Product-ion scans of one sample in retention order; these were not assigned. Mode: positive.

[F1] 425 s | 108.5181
++++ [above 70% of base peak]: 87.004; 96.010
+++ [30-70%]: 90.946
++ [10-30%]: 72.936; 81.072; 85.010; 86.007; 97.010; 97.932; 107.008
+ [below 10%]: 54.042; 55.933; 81.937; 84.013; 87.874; 88.005; 89.950; 92.984; 93.021; 93.055; 94.012; 98.011; 99.945; 101.946; 106.013

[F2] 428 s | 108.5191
++++ [above 70% of base peak]: 87.005
+++ [30-70%]: 90.947; 96.011; 97.009
++ [10-30%]: 55.937; 56.953; 70.939; 71.953; 72.931; 72.940; 87.013; 99.951; 101.948
+ [below 10%]: 55.971; 86.005; 93.956; 94.060

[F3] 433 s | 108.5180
++++ [above 70% of base peak]: 87.004
+++ [30-70%]: 86.007; 96.009
++ [10-30%]: 72.938; 90.945; 97.009; 99.950
+ [below 10%]: 55.934; 56.962; 71.927; 71.936; 80.946; 88.950; 92.948; 97.995; 98.995; 101.001; 103.848; 104.019; 106.016

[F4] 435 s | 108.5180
++++ [above 70% of base peak]: 87.004
+++ [30-70%]: 90.949; 96.010
++ [10-30%]: 71.951; 81.940; 92.027; 92.951; 97.010; 97.019; 99.951; 106.964
+ [below 10%]: 51.023; 57.935; 74.993; 86.008; 89.940; 90.908; 94.012; 106.014

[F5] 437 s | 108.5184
++++ [above 70% of base peak]: 87.004
++ [10-30%]: 90.947; 96.010; 97.009
+ [below 10%]: 55.934; 56.964; 57.935; 72.938; 81.938; 86.006; 89.940; 97.953; 99.947; 103.017; 106.016; 106.957

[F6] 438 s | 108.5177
++++ [above 70% of base peak]: 87.004
++ [10-30%]: 55.935; 90.947; 96.010; 97.009; 97.014; 106.014
+ [below 10%]: 57.934; 72.936; 87.090; 88.023; 91.055; 97.933; 100.949; 104.072; 106.963

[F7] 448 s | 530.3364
++++ [above 70% of base peak]: 530.332
++ [10-30%]: 100.111; 137.062; 144.103; 172.125; 236.148; 236.160; 427.069; 438.132; 512.312
+ [below 10%]: 109.098; 147.078; 150.968; 170.117; 235.990; 245.143; 257.203; 276.106; 349.250; 350.258; 363.022; 436.961; 475.283; 512.370; 513.314; 513.337; 514.377; 528.393

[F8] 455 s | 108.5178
++++ [above 70% of base peak]: 87.004
+++ [30-70%]: 72.938; 96.011
++ [10-30%]: 55.935; 86.919; 90.947; 93.960; 96.002; 97.009; 99.946
+ [below 10%]: 53.934; 57.935; 83.046; 87.949; 88.949; 91.054; 91.989; 98.006; 106.002; 106.963

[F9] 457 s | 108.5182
++++ [above 70% of base peak]: 87.005
++ [10-30%]: 72.935; 87.080; 90.946; 96.010; 97.009; 106.017
+ [below 10%]: 55.933; 56.966; 57.933; 65.037; 68.011; 68.951; 70.940; 72.941; 93.020; 93.043; 93.999; 99.947; 100.120; 102.956

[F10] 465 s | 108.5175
++++ [above 70% of base peak]: 87.005
+++ [30-70%]: 96.010; 97.010
++ [10-30%]: 55.935; 72.937; 86.008; 88.003; 90.948; 92.951; 99.948; 106.014
+ [below 10%]: 82.106; 96.054; 98.012; 100.943

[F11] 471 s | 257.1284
++++ [above 70% of base peak]: 229.138; 257.125
+++ [30-70%]: 185.111; 199.086; 212.106; 212.117; 213.101; 228.089; 229.094; 242.103; 242.115
++ [10-30%]: 120.045; 131.071; 154.065; 158.061; 171.092; 185.070; 186.125; 197.082; 198.090; 200.100; 213.111; 214.110; 215.111; 239.117; 241.097; 243.112; 255.122

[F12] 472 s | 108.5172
++++ [above 70% of base peak]: 87.005
++ [10-30%]: 55.934; 57.936; 88.956; 90.948; 96.010; 97.010; 99.948; 106.016
+ [below 10%]: 45.034; 69.994; 72.936; 77.042; 86.007; 88.009; 88.022; 97.027; 98.008

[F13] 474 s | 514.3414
++++ [above 70% of base peak]: 89.061; 144.101; 156.822; 159.120; 236.145; 251.221; 261.192; 279.217; 347.300; 363.227
+++ [30-70%]: 91.039; 106.024; 112.123; 125.062; 129.069; 149.130; 181.131; 191.145; 191.187; 209.157; 236.165; 251.200; 257.143; 261.262; 277.150; 340.248; 470.821; 512.343

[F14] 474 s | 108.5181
++++ [above 70% of base peak]: 87.004
+++ [30-70%]: 90.949; 96.009; 97.009
++ [10-30%]: 54.937; 56.965; 57.934; 88.004; 99.948; 106.017; 106.964
+ [below 10%]: 72.934; 81.940; 84.943; 91.056; 93.955; 95.924; 97.031

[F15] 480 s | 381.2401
++++ [above 70% of base peak]: 381.242
+++ [30-70%]: 91.055; 131.087; 145.110; 161.099; 249.160; 369.701
++ [10-30%]: 57.073; 93.072; 109.066; 119.087; 133.100; 135.085; 143.085; 145.101; 151.076; 159.086; 159.119; 169.104; 174.145; 182.105; 186.103; 200.098; 212.157; 232.083; 361.234; 364.247; 379.217

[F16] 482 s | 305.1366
++++ [above 70% of base peak]: 305.135
++ [10-30%]: 91.053; 97.101; 105.072; 116.060; 119.090; 121.099; 136.075; 139.075; 157.107; 167.954; 199.901; 206.115; 223.132; 245.116; 277.211; 303.236
+ [below 10%]: 85.030; 125.063; 134.099; 149.134; 161.062; 171.989; 187.098; 241.099; 252.173; 295.209; 300.014

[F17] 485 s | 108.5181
++++ [above 70% of base peak]: 87.005; 96.010
+++ [30-70%]: 72.937; 90.947; 106.016; 106.963
++ [10-30%]: 55.935; 74.997; 80.058; 84.004; 86.007; 93.956; 95.117; 97.011; 99.947; 104.984; 106.034
+ [below 10%]: 88.004; 94.078; 99.016

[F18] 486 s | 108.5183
++++ [above 70% of base peak]: 87.004
++ [10-30%]: 90.948; 96.010; 97.010
+ [below 10%]: 56.965; 57.934; 71.939; 72.936; 73.936; 81.936; 88.953; 91.041; 91.056; 92.990; 94.012; 96.919; 97.990; 99.946; 106.015; 106.033

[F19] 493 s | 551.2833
++++ [above 70% of base peak]: 81.075; 205.030; 327.171; 389.228; 391.241; 441.209
+++ [30-70%]: 147.111; 185.037; 185.048; 185.079; 203.055; 259.087; 260.087; 269.097; 312.158; 327.981; 331.102; 350.087; 353.277; 355.174; 362.151; 365.186; 373.162; 387.192; 402.190; 529.742; 531.312; 549.265

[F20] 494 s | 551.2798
++++ [above 70% of base peak]: 551.287
+ [below 10%]: 93.068; 99.082; 133.083; 151.038; 151.071; 157.046; 185.043; 196.138; 222.113; 237.119; 259.077; 326.149; 331.103; 331.124; 332.100; 347.151; 349.214; 369.285; 389.232; 389.247; 394.230; 401.173; 423.205; 442.509; 481.226; 482.121; 517.255

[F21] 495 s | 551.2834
++++ [above 70% of base peak]: 551.287
++ [10-30%]: 331.110
+ [below 10%]: 116.109; 159.116; 173.213; 184.042; 185.040; 185.052; 235.205; 236.143; 239.063; 241.192; 259.224; 316.101; 331.098; 346.967; 348.164; 387.186; 391.290; 399.161; 400.168; 420.185; 442.215; 443.163; 473.184; 481.201; 481.995; 504.157

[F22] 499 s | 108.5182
++++ [above 70% of base peak]: 87.004
+++ [30-70%]: 96.010
++ [10-30%]: 57.934; 72.937; 74.975; 77.999; 88.006; 90.948; 97.009; 97.992; 106.018
+ [below 10%]: 66.969; 86.010; 89.006; 91.055; 98.014; 101.950; 105.015

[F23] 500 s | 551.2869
++++ [above 70% of base peak]: 185.041; 201.060; 236.159
+++ [30-70%]: 95.085; 129.058; 133.104; 185.050; 197.132; 203.061; 214.968; 257.168; 259.080; 259.204; 309.146; 331.092; 332.095; 334.173; 346.233; 347.104; 370.800; 388.122; 389.087; 389.227; 390.231; 413.186; 418.927; 445.985; 534.288

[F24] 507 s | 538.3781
++++ [above 70% of base peak]: 520.364; 538.372
+++ [30-70%]: 520.383; 521.375
++ [10-30%]: 100.113; 144.101; 201.163; 236.150; 522.374
+ [below 10%]: 58.064; 91.056; 99.083; 117.068; 121.033; 129.052; 137.097; 160.102; 197.130; 262.085; 274.166; 275.179; 290.157; 290.170; 344.215; 408.250; 419.505; 520.313; 536.359

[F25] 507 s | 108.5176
++++ [above 70% of base peak]: 87.004
+++ [30-70%]: 96.011; 97.010
++ [10-30%]: 55.935; 72.936; 90.950; 93.958; 106.014
+ [below 10%]: 71.928; 85.009; 86.006; 89.917; 90.907; 90.946; 106.034; 106.963

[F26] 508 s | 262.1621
++++ [above 70% of base peak]: 203.125
+++ [30-70%]: 91.055
++ [10-30%]: 117.071; 129.069; 204.125; 204.140
+ [below 10%]: 79.021; 84.959; 92.055; 93.070; 95.018; 105.071; 129.055; 135.008; 143.939; 162.008; 174.049; 180.018; 189.078; 195.073; 203.150; 205.140; 207.103; 219.121; 221.139; 239.143; 250.975; 260.246

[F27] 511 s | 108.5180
++++ [above 70% of base peak]: 87.004
+++ [30-70%]: 97.008
++ [10-30%]: 57.934; 72.095; 78.001; 86.007; 90.947; 96.009; 106.015
+ [below 10%]: 69.983; 71.950; 72.937; 86.949; 87.094; 90.935; 94.013; 97.134; 97.954; 98.014; 99.947; 102.959; 106.961

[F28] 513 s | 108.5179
++++ [above 70% of base peak]: 87.004
+++ [30-70%]: 96.010
++ [10-30%]: 57.934; 82.064; 90.948; 97.010; 99.948; 106.014; 106.968
+ [below 10%]: 53.002; 56.963; 57.947; 65.039; 72.937; 74.997; 83.112; 88.004; 91.058; 92.059; 92.946; 94.012; 97.026; 100.944

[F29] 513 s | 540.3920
++++ [above 70% of base peak]: 522.375; 522.389; 540.387
+++ [30-70%]: 520.362; 538.380
++ [10-30%]: 100.113; 144.102; 236.154; 290.162; 520.381; 521.374; 523.383; 523.401
+ [below 10%]: 91.054; 97.061; 131.090; 157.101; 169.098; 175.153; 185.134; 218.137; 234.135; 318.198; 346.222; 429.283; 522.287; 524.390; 524.404

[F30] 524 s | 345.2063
++++ [above 70% of base peak]: 345.202
++ [10-30%]: 48.958; 218.031; 261.045
+ [below 10%]: 71.083; 93.068; 107.085; 109.064; 121.064; 123.087; 128.062; 133.068; 145.100; 160.018; 180.982; 207.097; 211.001; 213.022; 217.087; 218.111; 219.096; 235.115; 243.079; 259.203; 267.210; 324.004; 343.187; 343.207

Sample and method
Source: Dictyotales
Instrument: UHPLC-ESI-MS qTof
Preparation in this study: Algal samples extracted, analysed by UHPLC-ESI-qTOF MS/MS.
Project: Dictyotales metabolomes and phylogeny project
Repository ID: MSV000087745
